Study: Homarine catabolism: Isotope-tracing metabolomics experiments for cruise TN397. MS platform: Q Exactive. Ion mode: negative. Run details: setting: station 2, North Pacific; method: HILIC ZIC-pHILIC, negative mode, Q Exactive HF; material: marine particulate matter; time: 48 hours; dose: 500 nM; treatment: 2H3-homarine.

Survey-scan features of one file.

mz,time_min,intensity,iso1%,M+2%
98.0348,11.44,5.0e4,-,-
243.0986,11.46,3.4e5,-,-
320.0111,11.46,6.4e4,-,-
99.0440,11.52,5.6e4,-,-
161.0447,11.53,3.4e5,-,-
91.0389,11.53,5.7e4,-,-
388.0142,11.55,1.2e5,-,-
75.9934,11.55,6.3e4,-,-
143.0341,11.55,6.3e4,-,-
129.0296,11.55,5.7e4,-,-
113.0233,11.55,5.2e4,-,-
128.0342,11.56,5.8e5,-,-
71.0127,11.56,4.4e5,-,-
256.0955,11.56,3.2e5,-,-
164.0709,11.56,2.2e5,-,-
130.0612,11.56,1.3e5,-,-
152.9950,11.56,6.6e4,-,-
107.0491,11.56,5.2e4,-,-
216.0609,11.58,5.3e5,-,-
197.0215,11.58,3.3e5,-,-
292.0724,11.58,2.4e5,-,-
242.0799,11.58,2.0e5,-,-
217.0674,11.58,1.8e5,-,-
218.0735,11.58,8.6e4,-,-
471.1518,11.58,7.4e4,-,-
236.0303,11.58,6.3e4,-,-
101.0345,11.58,5.9e4,-,-
78.9579,11.59,1.9e5,-,-
226.0484,11.59,8.6e4,-,-
294.0695,11.61,8.7e4,-,-
165.0774,11.61,6.4e4,-,-
107.0369,11.61,5.5e4,-,-
112.0394,11.62,7.1e4,-,-
174.9541,11.62,5.3e4,-,-
235.9533,11.64,6.7e4,-,-
144.0657,11.64,6.5e4,-,-
80.0106,11.64,5.2e4,-,-
147.0290,11.65,2.9e5,-,-
403.1489,11.65,1.8e5,-,-
175.0466,11.65,9.5e4,-,-
